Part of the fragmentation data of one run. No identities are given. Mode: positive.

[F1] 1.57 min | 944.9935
455.9447 100
239.0808 88
267.1041 86
707.8185 86
940.4579 66
251.1248 64
506.1288 59
173.0074 56
710.0396 55
677.8725 52
751.6525 51
598.9031 45
708.7583 45
795.7676 44
528.8789 42
708.7159 41
714.2464 41
943.3352 40
718.5775 33
510.9704 32

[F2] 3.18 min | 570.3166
570.3189 100
394.0785 34
369.0306 30
310.0618 29
254.1615 27
434.0273 27
352.9452 26
312.1411 25
164.9220 24
373.0936 24
357.8734 23
366.8875 23
313.9596 22
440.2159 22
567.3153 22
408.9064 21
429.9121 21
174.9427 20
388.9010 20
395.2068 20
413.0897 20
483.5381 20
337.0174 19
348.0273 19
407.2158 19
354.0927 19
447.4276 18
304.1533 17

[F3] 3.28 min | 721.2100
372.0935 100
373.0935 22
213.0515 11
390.1058 10
298.0753 10
238.9182 10
394.0771 10
552.1672 10
536.0171 9
214.0736 9
269.0639 9
182.0111 9
320.9089 8
357.8925 8
524.0629 8
375.1009 8
502.9056 8
530.7923 8
356.0483 8
516.0073 8
221.1292 8
295.1116 7
371.8163 7
431.0880 7
659.0167 6
675.0504 6
568.0215 6
590.0004 6

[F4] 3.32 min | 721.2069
372.0943 100
373.1001 30
213.0548 21
374.0923 16
182.0125 13
294.1151 13
280.1186 5
296.0192 5
346.1066 5
336.0836 4
313.1181 4
312.1245 4
148.0004 4
304.2434 4
348.3885 4
350.0535 4
351.0988 4
546.8867 4
160.0268 4
394.0724 4
221.8391 4
250.2246 4
375.3547 3
490.1347 3
665.8976 3
198.2202 3
246.2842 3
474.0077 3

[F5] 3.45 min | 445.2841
133.0716 100
177.0989 48
89.0412 38
102.0525 27
199.1197 27
429.2609 22
131.0549 21
232.1146 21
221.1319 20
367.8819 20
443.2113 20
146.0766 20
144.0627 19
318.9315 19
380.2231 19
425.1849 19
115.0601 18
149.0540 18
203.0523 18
155.0852 18
210.1069 18
427.2574 18
369.9705 18
135.0890 17
327.1889 17
164.9321 17
251.9509 17
254.9417 17

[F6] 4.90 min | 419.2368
419.2365 100
94.0356 15
297.1870 14
193.1092 13
241.0802 13
181.0323 12
305.9207 12
226.1774 12
281.0412 11
149.0205 11
266.1597 11
348.9977 11
298.0924 11
204.8241 10
236.9892 10
284.9406 10
175.0270 9
401.2169 9
391.2216 9
298.0375 9
312.7281 8
107.0308 8
132.9716 8
331.2000 8
244.9353 8
129.0010 7
345.6669 7
49.0043 6

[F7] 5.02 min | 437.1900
437.1901 100
303.1129 11
208.9617 6
120.0720 6
244.9975 6
169.9926 6
281.1977 6
272.2033 5
415.2461 5
147.0442 5
240.0964 5
242.8427 5
132.9715 5
125.0173 4
312.1130 4
209.1141 4
193.0152 4
280.1486 4
256.9232 4
178.9864 4
246.1315 4
275.0247 4
276.1534 4
192.0249 4
305.9032 3
337.0993 3
416.1500 3
268.0212 3

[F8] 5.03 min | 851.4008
437.1892 100
438.1945 21
454.1766 17
439.1965 11
74.9623 11
184.0629 11
807.9977 11
149.0423 10
323.1740 10
185.0641 10
228.1879 10
310.7518 9
135.0613 9
496.1298 9
807.4072 9
808.8256 9
485.7964 9
517.9822 9
101.0407 9
281.8282 8
438.3369 8
572.8830 8
620.8470 8
597.0223 8
748.9087 8
677.0347 8
196.0069 8
223.0103 8

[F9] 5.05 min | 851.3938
437.1916 100
438.1930 35
184.0698 11
808.0021 10
439.1971 10
560.0518 8
280.8511 7
234.9248 6
470.9184 6
681.1116 6
139.0835 6
553.9387 6
708.6476 6
437.0808 6
453.1731 6
437.2928 5
439.1613 5
722.1100 5
582.0741 5
152.0402 5
455.1727 5
469.8966 5
204.8297 5
583.3361 5
175.0190 5
651.1097 5
407.9945 5
557.1295 5

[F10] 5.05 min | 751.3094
437.1907 100
438.1954 25
439.1999 14
439.2697 12
436.9603 11
693.4156 11
400.9142 10
615.1442 10
120.0742 10
459.1980 10
140.0559 9
337.0961 9
505.1859 9
339.1594 9
504.9670 9
364.9937 9
488.7892 9
609.0211 8
338.2521 8
342.9961 8
476.8297 8
748.4844 8
304.7396 8
382.3234 8
551.1023 8
575.9418 8
385.8492 8
522.9391 8

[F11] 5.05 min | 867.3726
453.1664 100
454.1688 33
452.9129 17
437.1906 15
583.9749 14
814.9656 14
150.9977 14
652.9574 13
438.1995 13
620.0499 13
540.7585 12
284.8230 12
800.5981 12
319.2229 12
648.8798 12
732.7042 11
401.7027 11
459.0532 11
207.0350 11
439.1322 11
456.1615 11
485.9936 10
686.2626 10
193.0428 10
252.8891 10
404.7885 10
437.3177 10
824.4476 10

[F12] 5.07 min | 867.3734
453.1640 100
454.1689 30
455.1654 24
437.1884 19
456.1700 12
213.1321 9
365.1989 8
455.2248 7
522.9664 7
88.0209 7
453.0715 7
325.1928 7
264.7765 7
239.2593 7
807.4524 7
170.8881 7
644.7845 6
443.0149 6
247.8498 6
423.8417 6
832.8997 6
254.8149 6
364.6938 6
392.8549 6
422.0673 6
433.9445 6
454.2317 6
509.6595 6

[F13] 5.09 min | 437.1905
437.1908 100
303.1160 4
178.0435 3
304.1093 3
210.0350 2
189.0147 2
340.0167 2
127.0192 2
167.9871 2
111.0249 2
321.1295 2
417.1604 2
242.0874 2
187.0165 2
180.9761 2
343.0034 2
121.0719 2
238.7337 2
252.8922 2
110.9537 2
120.0699 2
209.0623 2
260.2799 2
203.0553 2
345.0646 2
169.0168 2
234.1150 2
305.1145 2

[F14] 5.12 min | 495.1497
437.1891 100
438.1952 38
304.1154 25
303.1081 19
493.4725 14
111.0249 12
176.0701 12
160.0062 11
335.1662 11
439.1957 10
132.9762 10
213.0539 10
355.0363 10
455.2027 10
269.0541 9
274.0466 9
257.9983 8
395.1715 8
124.9773 8
308.7472 8
311.1271 8
184.0568 8
125.9773 7
333.1458 7
438.2604 7
415.8826 7
476.3179 7
141.8759 7

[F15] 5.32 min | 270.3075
158.1771 100
270.3095 69
106.0560 16
109.0644 15
88.9786 14
159.1792 14
149.0812 14
129.9240 13
91.0973 13
176.0569 13
150.0538 13
152.0133 12
148.0721 12
156.1624 12
230.1367 12
177.1110 11
227.1202 11
114.1152 10
226.0997 10
254.2757 9
157.8732 9
194.0663 8
185.0561 8

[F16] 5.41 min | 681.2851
323.1541 100
324.1586 30
618.3152 28
623.3303 21
381.1143 18
681.2849 15
624.3349 14
365.1494 14
622.0363 14
224.0119 12
244.1673 12
326.1686 12
269.1322 11
425.2055 11
428.6682 11
619.3195 11
422.2919 10
635.3297 10
550.0947 10
308.0662 10
324.2041 10
134.9828 9
441.1465 9
617.3171 9
621.2829 9
285.1955 9
594.2131 9
325.0888 9

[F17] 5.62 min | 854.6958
184.0619 100
185.0625 21
86.0804 19
465.1082 18
261.1465 17
852.6854 17
399.1725 16
467.5423 14
204.0707 14
675.6439 14
711.5132 12
303.9938 12
475.0211 12
610.2579 12
376.1755 11
591.5315 11
547.7007 11
650.3539 11
233.0545 11
638.8718 11
679.5092 11
384.0627 11
799.7432 11
557.0261 10
479.1765 10
850.6111 10
555.0760 10
502.8116 9

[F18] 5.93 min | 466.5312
466.5298 100
119.0676 15
83.0707 13
242.2766 12
153.0936 12
280.9843 12
115.0388 12
256.2862 11
294.1001 10
133.0517 10
376.2064 10
243.9002 10
343.9501 10
230.1410 9
244.9383 9
267.0262 9
272.1311 8
135.0451 8
140.0511 8
464.2640 8
412.1366 8
344.2378 7
239.8592 7
293.1974 7
308.7539 7
386.0912 7
251.9036 7
313.0795 7

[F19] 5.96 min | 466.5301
466.5297 100
355.0770 12
186.8180 12
272.1444 11
360.1333 10
242.2737 9
250.1460 9
363.1577 9
212.1376 8
227.0720 8
294.1240 8
386.2435 8
449.1783 8
242.9541 8
434.2715 8
257.9852 8
406.2534 8
135.0982 8
201.1164 8
295.1955 8
407.2598 8
252.1308 8
155.0679 7
384.2810 7
233.0818 7
212.1145 6
356.1304 6
325.1998 5

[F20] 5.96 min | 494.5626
494.5612 100
140.0581 16
161.1169 12
246.1001 12
216.0588 12
162.9796 11
199.1590 11
133.0723 10
242.2747 10
276.1500 10
388.2778 10
307.1003 10
178.0089 10
350.3170 10
177.0817 9
492.3686 9
161.0085 9
255.8853 9
234.1513 9
275.1367 9
332.1918 8
168.0231 8
451.1902 8
322.1668 8
243.0595 8
399.2678 8
176.0541 7
268.9136 7

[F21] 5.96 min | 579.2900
301.1348 100
302.1372 20
303.1331 10
512.9766 5
303.1787 5
82.9257 5
225.1350 5
226.1114 5
245.0650 5
331.1382 4
364.1926 4
205.0345 4
283.1812 4
342.2011 4
161.8344 4
246.0752 4
319.1375 4
320.7839 4
323.1524 4
134.0005 3
149.9830 3
418.1677 3
317.0633 3
300.1654 3
250.8004 3
374.8887 3
403.2898 3
123.0399 3

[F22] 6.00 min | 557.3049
301.1335 100
279.1486 54
302.1417 19
299.1466 17
140.1263 12
215.0517 10
227.1917 10
252.9899 10
279.1207 10
283.2168 10
337.1521 10
333.1814 9
371.1560 9
140.8946 9
287.1188 9
140.9394 9
437.2757 9
281.0907 9
252.0864 9
280.1521 8
282.0147 8
301.2304 8
435.1374 8
89.0347 7
281.9246 7
254.8162 7
333.0436 7
422.2343 7

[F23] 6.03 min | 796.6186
184.0620 100
605.5652 25
775.7086 16
146.9695 15
333.1638 14
343.8877 13
86.0749 13
341.1982 13
385.8845 12
392.0320 12
133.0724 12
389.1678 12
394.7684 12
305.0000 12
344.9096 12
419.1768 12
194.9925 11
401.1452 11
432.6908 11
707.2408 11
511.3934 11
606.6051 11
793.5045 11
537.3110 11
175.1374 11
250.2405 10
518.9465 10
531.1631 10

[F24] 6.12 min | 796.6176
184.0623 100
185.0831 11
456.8623 10
125.0061 10
588.8466 10
494.2895 9
319.2122 9
591.4253 9
409.8195 9
601.0411 9
99.8988 9
194.9840 8
160.0237 8
172.1013 8
339.9763 8
740.3650 8
117.0994 8
196.8540 8
176.0542 8
461.9626 8
727.3384 8
358.0239 7
391.2057 7
394.8038 7
443.2786 7
588.9768 7
350.0084 7
374.7504 7

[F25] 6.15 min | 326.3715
326.3725 100
186.2096 55
187.2092 31
133.0885 12
286.2978 12
273.1061 11
84.9881 10
184.1968 10
267.7675 9
90.9986 9
134.1272 8
185.1210 8
157.0748 8
226.0578 8
137.0464 6
150.0927 6
188.1574 6
265.1163 6

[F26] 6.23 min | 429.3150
429.3143 100
311.2868 33
255.0688 8
194.1382 8
177.1003 7
382.0086 7
416.1703 7
71.0917 7
372.1573 7
267.0490 6
423.8253 6
155.0160 6
211.0475 6
230.1260 6
109.0807 6
221.0729 6
168.0284 6
133.0724 5
328.2831 5
314.0019 5
326.3194 5
427.3604 5
324.9777 5
211.8251 5
369.2063 5
390.8795 4
279.0782 4
312.2902 3

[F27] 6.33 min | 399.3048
399.3033 100
281.0180 13
311.2869 13
93.9026 12
149.0449 11
295.0559 11
239.0443 11
197.0131 11
244.8577 11
97.0890 10
345.0132 10
173.0809 10
203.0923 9
103.9899 9
281.2547 9
123.0401 8
339.1487 8
341.2167 8
257.1115 8
283.2586 8
379.3288 8
342.1574 8
250.9928 7
312.2819 7
397.2173 6
244.1117 6
279.1349 6

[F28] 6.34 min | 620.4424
620.4407 100
286.2993 29
270.3065 26
540.0011 20
339.1012 19
287.3198 17
474.2897 16
263.9557 16
116.9984 16
189.1187 15
427.2827 15
529.4147 15
343.2173 15
351.2892 15
304.9272 14
580.3541 14
163.1017 14
358.1296 14
415.9638 14
483.1277 14
217.1710 14
377.1482 14
304.8196 13
339.2879 13
460.9466 13
603.5786 13
194.1190 12
402.2969 12

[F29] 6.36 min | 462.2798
462.2793 100
224.1341 78
286.3182 77
79.0361 72
208.1265 71
407.0838 68
138.1146 64
247.1245 64
134.0467 63
160.0540 63
209.1056 61
133.0752 59
191.1171 59
403.2385 59
227.1203 58
150.9099 55
242.2701 54
290.1794 54
459.4072 54
165.1316 53
190.1207 53
273.1852 53
401.2529 53
106.0601 51
145.0478 51
195.1147 51
331.2328 51
94.0452 50

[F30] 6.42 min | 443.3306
443.3313 100
125.1195 6
302.2036 6
175.0032 5
163.0990 5
231.0740 5
113.0494 5
134.9897 5
353.1731 5
135.9245 5
167.0299 5
250.0864 5
148.9841 5
159.1070 4
413.8497 4
235.0955 4
425.3163 4
256.2258 4
276.1600 4
316.2357 4
210.1243 3
217.0800 3
209.1141 3
441.2468 3
173.9948 3
329.0941 3
389.0108 3
393.0874 3

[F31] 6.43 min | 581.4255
302.2006 100
303.2062 16
320.2146 12
331.2180 11
311.2552 10
320.1448 10
117.0693 10
193.0401 10
313.2625 9
256.2194 9
304.2095 9
273.2210 8
301.1271 8
133.0655 8
260.0298 8
333.1383 8
522.3483 8
199.1338 8
233.0121 7
297.2143 7
191.0784 7
198.1419 7
145.0524 7
145.9205 7
148.9307 7
195.9763 7
231.0679 7
301.9281 7

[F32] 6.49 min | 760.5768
133.0720 100
184.0631 69
547.3307 30
177.0999 28
89.0398 22
339.2859 22
459.2761 22
185.0650 20
322.3418 17
292.1873 15
419.2214 15
577.5075 15
159.0869 14
160.8118 14
548.3307 14
388.2427 14
506.9881 13
186.0664 13
760.5797 13
117.0756 13
263.1371 13
420.3151 13
302.2010 12
368.8664 12
87.0220 12
152.1456 12
262.1917 12
350.2687 12

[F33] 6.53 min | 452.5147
452.5122 100
145.0524 17
266.0947 15
230.2617 15
432.2936 15
135.0798 14
225.1373 13
254.1773 13
123.1017 12
137.0859 12
228.2540 12
265.0418 12
315.1830 12
214.2418 12
227.1320 12
134.0028 11
225.0992 11
159.1045 11
176.0488 11
436.3039 11
134.1272 11
198.8645 11
221.1054 11
415.3189 10
303.1937 10
371.3178 10
340.3392 10
337.2838 9

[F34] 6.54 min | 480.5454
480.5474 100
256.2933 16
112.0664 13
167.0478 11
194.1021 11
179.1406 10
478.2413 10
89.0423 9
162.0381 9
134.0765 8
261.0790 8
420.2965 8
192.0717 8
209.0019 8
284.3299 8
203.9798 8
179.0528 8
180.1105 7
195.1644 7
111.0625 7
134.9850 7
343.2021 7
478.3848 7
242.2698 7
268.9658 7
139.0693 6
183.8841 6
284.0249 6

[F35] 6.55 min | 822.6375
184.0620 100
185.0660 15
768.5932 9
111.9696 9
822.6364 9
467.3401 8
196.9906 8
495.2842 8
69.0940 7
573.9824 7
474.2804 7
357.1291 7
124.9994 7
310.2928 7
649.8840 7
314.0898 7
709.5577 7
773.3069 7
291.1042 6
693.4520 6
199.0636 6
469.3320 6
549.4699 6
685.5959 6
766.5751 6
314.0475 6
494.5670 6
133.0746 6

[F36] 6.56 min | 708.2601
667.2382 100
670.2405 35
668.2410 30
669.2332 24
708.2643 16
667.3364 14
705.4581 12
651.2180 11
333.0655 11
570.0693 11
689.5887 11
262.9260 11
377.3214 11
205.1227 10
134.9896 10
633.4065 10
623.3158 10
251.1941 10
321.2861 10
184.0604 10
332.9821 10
333.6535 10
382.2765 10
655.1990 10
394.1994 9
530.3703 9
467.5378 9
583.3597 9

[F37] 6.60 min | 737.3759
679.4169 100
680.4199 40
681.4152 10
184.0632 9
737.3713 8
735.5172 6
521.5399 5
162.9848 5
640.9135 5
267.1269 5
286.3011 5
678.4179 5
157.9530 5
406.1093 5
397.3199 4
98.9630 4
82.9294 4
546.4593 4
600.9874 4
409.2643 4
467.3532 4
701.4003 4
385.2949 4
421.2386 4
680.0068 4
80.9317 4
392.3152 4
471.2333 4

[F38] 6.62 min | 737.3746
679.4192 100
680.4193 57
184.0590 31
737.3856 10
337.0977 9
526.8970 9
105.0896 9
680.4995 9
165.0778 9
218.9174 9
537.5135 8
353.2553 8
735.4922 8
335.2461 8
398.2597 8
407.2600 8
565.5270 8
170.1015 8
466.5199 8
185.0641 7
274.7215 7
233.0637 7
407.1677 7
490.2582 7
735.7151 7
258.1419 7
395.3030 7
564.4969 7

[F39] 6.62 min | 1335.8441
679.4163 100
680.4212 53
681.4184 18
621.4812 6
677.0709 6
857.0532 5
1008.9336 5
305.1075 5
682.4077 5
618.9267 5
681.4955 5
630.6033 4
772.8430 4
618.3334 4
564.4025 4
534.3336 4
555.2682 4
657.4149 4
681.1531 4
691.4331 4
720.4603 4
837.0699 4
678.6495 4
802.5173 4
353.2581 4
355.2983 4
624.2894 4
683.7087 4

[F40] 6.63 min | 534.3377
534.3363 100
422.2123 33
423.2115 14
222.1000 12
282.2725 11
478.2785 9
111.0311 7
126.1223 5
366.1451 5
275.1038 5
203.0552 5
249.1064 5
398.3640 5
133.0448 5
157.0897 5
489.2594 4
119.0693 4
352.3431 4
205.1171 4
135.0636 4
288.2520 4
203.0779 4
531.2545 4
158.0905 4
250.0831 4
262.2464 4
363.1842 4
503.5161 4

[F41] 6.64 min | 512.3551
238.1343 100
200.1204 49
182.0694 30
284.1379 26
266.1276 25
294.1979 24
510.5802 23
126.0419 22
144.0484 20
509.5861 19
254.2375 18
410.2863 17
127.0251 17
295.2017 15
137.0510 12
210.0642 12
124.0631 12
149.0398 12
167.0659 11
106.0825 11
114.0345 11
285.1588 11
176.0594 11
183.0834 11
267.1319 11
439.2839 11
99.0259 11
341.2090 11

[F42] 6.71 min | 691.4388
691.4435 100
251.0838 65
688.4770 48
689.4827 47
689.4174 35
184.0624 35
630.4376 33
337.1046 26
629.4775 25
571.4167 23
629.4125 22
688.2599 22
269.0955 21
176.0558 19
185.9905 19
632.4293 17
275.9226 17
86.0769 16
185.0644 16
228.0111 15
293.1298 15
337.1457 14
481.3469 14
332.1924 14
363.3213 14
572.4224 14
635.3470 14
252.0825 14

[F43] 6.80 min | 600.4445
225.0663 100
207.0548 29
179.0582 25
226.0703 24
197.0691 15
299.1409 14
133.0483 14
161.0473 14
292.1466 11
246.1392 11
208.0574 9
151.0605 8
286.3002 7
281.1319 6
228.1292 6
293.1483 6
366.2203 5
521.3879 5
482.3242 5
367.2147 5
310.1543 5
264.1199 5
325.2114 5
543.3722 4
189.0437 4
227.0713 4
371.2524 4
256.1244 4

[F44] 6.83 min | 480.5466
480.5479 100
335.2150 6
86.0841 4
155.0753 4
356.1493 4
184.8748 4
197.8425 3
131.0731 3
109.0872 3
281.1343 3
150.9952 3
195.9567 3
346.0401 3
432.5168 3
167.0504 3
247.0460 3
365.0316 3
435.0217 3
157.0722 3
176.0620 3
333.1781 3
162.9873 3
249.1001 3
418.7574 3
129.0529 3
200.8882 3
217.1209 3
243.2734 3

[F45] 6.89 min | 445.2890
445.2880 100
333.1559 32
219.0469 10
90.9569 10
163.1066 10
207.0178 10
389.2190 10
410.9672 10
134.0052 9
341.2347 9
138.0467 9
150.0586 9
165.0764 9
238.1044 9
277.1063 9
181.0349 9
260.1292 9
361.2306 9
315.0871 9
333.2870 8
404.2367 8
297.1252 8
151.1272 8
183.0467 8
155.0605 7
188.9983 7
257.0793 7
345.1532 7

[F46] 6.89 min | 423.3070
209.1064 100
237.1058 53
153.0406 31
222.1042 31
148.0983 25
194.1072 24
176.0941 17
212.1162 16
121.0867 14
191.0959 14
210.1109 14
111.0265 13
139.1022 13
166.1096 12
149.0810 11
219.0903 11
184.1188 11
163.0235 10
181.0363 10
184.8760 9
183.0547 8
209.1411 8
133.0793 8
204.0906 7
95.0660 7
93.0586 7
129.0574 7
312.3519 7

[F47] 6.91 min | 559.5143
559.5110 100
279.0769 17
239.0818 17
449.2177 15
301.2029 12
195.0914 11
446.2525 11
184.8750 10
219.0629 8
315.8083 8
103.0634 8
557.4801 7
225.0577 7
237.0623 7
389.1888 7
89.0406 7
428.2397 7
189.0805 7
336.1679 7
324.2939 7
133.8350 7
284.1392 7
336.3575 7
449.2632 7
233.0743 7
175.0836 6
235.0887 6
353.1584 6

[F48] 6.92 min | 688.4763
251.0841 100
688.4716 83
269.0923 42
233.0705 30
629.4136 28
252.0886 28
631.4099 27
608.4329 25
308.1416 25
205.0743 21
686.4569 19
579.3153 18
325.1555 17
307.1481 16
337.2002 15
516.3341 14
626.4324 14
280.1507 13
250.1620 13
435.2786 12
54.9830 12
629.4664 12
120.0777 12
131.8460 12
215.0580 11
197.0745 11
287.0891 11
563.3314 11

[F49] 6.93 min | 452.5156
452.5148 100
283.2549 22
450.3592 19
298.3018 15
323.1599 14
195.9903 12
436.4903 12
137.0465 12
133.0518 12
147.0298 12
270.3109 12
336.9519 12
211.0678 11
193.0374 11
198.8506 11
284.2564 11
445.6970 11
111.0626 10
282.2990 10
172.1014 10
383.2504 10
148.0474 10
320.2930 9
254.2726 9
214.2423 9
434.4749 9
97.0243 8
390.2549 8

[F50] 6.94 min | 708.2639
667.2345 100
669.2314 64
668.2382 46
184.0604 35
685.2478 18
708.2574 17
670.2416 14
168.1057 12
704.4487 12
706.4819 11
277.1502 11
686.2499 11
162.9011 11
300.8101 11
537.3433 10
651.1980 10
279.0899 10
125.0618 10
291.1628 10
313.1677 10
562.3455 10
164.9118 10
305.1354 10
332.1813 10
384.1718 9
478.4548 9
251.0967 9
337.1030 9

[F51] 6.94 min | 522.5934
522.5928 100
520.5794 41
89.0405 16
520.2617 15
270.3103 14
179.1355 11
220.0898 11
151.9863 10
153.0077 10
137.0907 10
140.0536 10
309.2687 10
124.0677 10
305.1111 10
520.2944 10
175.0033 10
250.1273 9
238.8782 9
411.2496 9
519.8300 9
184.0811 9
359.3757 9
208.1292 9
262.0985 9
463.2583 9
106.0519 9
190.0850 8
265.1488 8

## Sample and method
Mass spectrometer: maXis
This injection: run type: blank; method: C18 reversed-phase, positive ESI, maXis qTOF
Dataset: Cross Sectional CF Sputum Samples
Accession: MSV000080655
